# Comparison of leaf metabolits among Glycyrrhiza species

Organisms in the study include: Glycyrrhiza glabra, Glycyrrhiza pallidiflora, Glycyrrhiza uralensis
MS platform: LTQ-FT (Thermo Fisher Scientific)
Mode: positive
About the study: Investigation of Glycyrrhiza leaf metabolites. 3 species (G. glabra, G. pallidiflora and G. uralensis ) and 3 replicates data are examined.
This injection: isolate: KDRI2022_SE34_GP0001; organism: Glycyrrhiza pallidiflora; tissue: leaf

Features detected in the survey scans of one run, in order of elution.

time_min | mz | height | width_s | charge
37.42 | 973.502 | 2.8e4 | 12 | -
37.42 | 1102.700 | 2.8e4 | 62 | -
37.47 | 615.806 | 7.2e4 | 12 | -
37.47 | 1234.622 | 7.0e4 | 14 | -
37.47 | 616.785 | 5.1e4 | 14 | -
37.47 | 615.780 | 4.4e4 | 12 | 2
37.47 | 1069.560 | 3.0e4 | 12 | -
37.47 | 1248.640 | 2.5e4 | 12 | -
37.47 | 1105.579 | 2.3e4 | 12 | -
37.47 | 610.275 | 2.2e4 | 24 | -
37.52 | 633.293 | 5.0e4 | 15 | -
37.52 | 609.348 | 2.3e4 | 14 | -
37.57 | 595.345 | 9.1e4 | 10 | 1
37.57 | 577.359 | 7.0e4 | 13 | 1
37.57 | 612.396 | 3.9e4 | 12 | -
37.57 | 661.329 | 3.8e4 | 10 | -
37.57 | 559.348 | 2.7e4 | 15 | -
37.57 | 617.341 | 2.5e4 | 13 | -
37.57 | 297.685 | 2.1e4 | 8 | -
37.62 | 380.032 | 7.1e4 | 30 | -
37.62 | 617.326 | 3.0e4 | 16 | -
37.65 | 957.508 | 1.0e5 | 12 | -
37.65 | 394.207 | 7.2e4 | 10 | -
37.65 | 399.163 | 6.5e4 | 15 | -
37.65 | 509.369 | 4.6e4 | 9 | -
37.68 | 235.177 | 7.7e4 | 33 | -
37.68 | 589.322 | 7.0e4 | 12 | -
37.68 | 377.042 | 5.1e4 | 22 | -
37.73 | 606.349 | 1.1e5 | 12 | 1
37.73 | 1201.602 | 8.1e4 | 11 | 1
37.73 | 663.375 | 3.8e4 | 10 | -
37.73 | 485.751 | 3.2e4 | 13 | 2
37.73 | 485.716 | 2.9e4 | 11 | -
37.73 | 485.720 | 2.3e4 | 11 | -
37.77 | 485.744 | 8.0e4 | 13 | 2
37.77 | 308.001 | 7.6e4 | 37 | -
37.77 | 485.738 | 7.6e4 | 11 | 2
37.77 | 993.403 | 4.5e4 | 11 | 1
37.77 | 993.444 | 4.4e4 | 11 | -
37.77 | 486.240 | 4.2e4 | 10 | -
37.77 | 825.429 | 3.6e4 | 13 | -
37.82 | 575.343 | 1.0e5 | 11 | -
37.82 | 519.150 | 7.4e4 | 11 | -
37.82 | 536.177 | 7.2e4 | 11 | -
37.82 | 1215.617 | 7.0e4 | 11 | 1
37.82 | 610.355 | 3.8e4 | 14 | -
37.82 | 615.310 | 3.4e4 | 11 | -
37.82 | 593.330 | 3.0e4 | 11 | -
37.82 | 610.371 | 2.7e4 | 11 | -
37.87 | 840.440 | 4.4e4 | 7 | -
37.91 | 845.395 | 3.3e4 | 9 | 1
37.91 | 423.162 | 3.1e4 | 8 | -
37.91 | 959.524 | 2.0e4 | 25 | -
37.94 | 823.396 | 5.4e4 | 9 | -
37.94 | 823.369 | 3.6e4 | 9 | -
37.94 | 943.528 | 3.1e4 | 10 | 1
37.94 | 827.444 | 3.1e4 | 8 | -
37.97 | 423.163 | 6.1e4 | 5 | -
37.97 | 547.108 | 4.7e4 | 8 | -
37.97 | 303.050 | 2.3e4 | 8 | -
37.99 | 380.032 | 7.1e4 | 10 | -
37.99 | 582.219 | 2.7e4 | 7 | -
37.99 | 565.192 | 2.6e4 | 7 | -
37.99 | 550.229 | 2.4e4 | 7 | -
38.01 | 606.349 | 6.8e4 | 8 | 1
38.01 | 1118.724 | 3.4e4 | 101 | -
38.01 | 610.260 | 2.8e4 | 72 | -
38.01 | 387.108 | 2.7e4 | 10 | -
38.01 | 285.075 | 2.3e4 | 5 | -
38.01 | 611.279 | 2.0e4 | 7 | -
38.04 | 539.098 | 3.6e4 | 7 | -
38.04 | 556.124 | 3.4e4 | 5 | -
38.04 | 536.250 | 2.6e4 | 6 | -
38.06 | 925.518 | 2.7e4 | 7 | 1
38.06 | 770.324 | 2.1e4 | 20 | -
38.06 | 561.079 | 2.1e4 | 5 | -
38.08 | 285.076 | 5.8e4 | 7 | -
38.08 | 609.349 | 2.5e4 | 18 | -
38.08 | 271.188 | 2.1e4 | 22 | -
38.08 | 893.351 | 1.9e4 | 10 | -
38.12 | 1085.477 | 9.2e4 | 9 | 1
38.12 | 1107.537 | 6.2e4 | 11 | 1
38.12 | 543.259 | 2.7e4 | 10 | -
38.12 | 542.757 | 2.2e4 | 11 | -
38.12 | 680.313 | 2.2e4 | 9 | -
38.21 | 924.388 | 4.1e4 | 11 | 1
38.24 | 380.032 | 7.4e4 | 23 | -
38.24 | 555.111 | 5.4e4 | 8 | -
38.24 | 811.449 | 4.7e4 | 10 | -
38.24 | 307.994 | 2.3e4 | 680 | -
38.24 | 311.995 | 2.2e4 | 16 | -
38.27 | 412.715 | 6.9e4 | 11 | 2
38.27 | 412.693 | 6.7e4 | 9 | 2
38.27 | 412.698 | 5.0e4 | 9 | 2
38.27 | 663.375 | 3.6e4 | 11 | 1
38.27 | 708.381 | 3.0e4 | 7 | -
38.27 | 713.336 | 2.9e4 | 9 | -
38.27 | 483.184 | 2.5e4 | 7 | -
38.27 | 275.147 | 2.2e4 | 5 | -
38.30 | 847.392 | 1.0e5 | 11 | 1
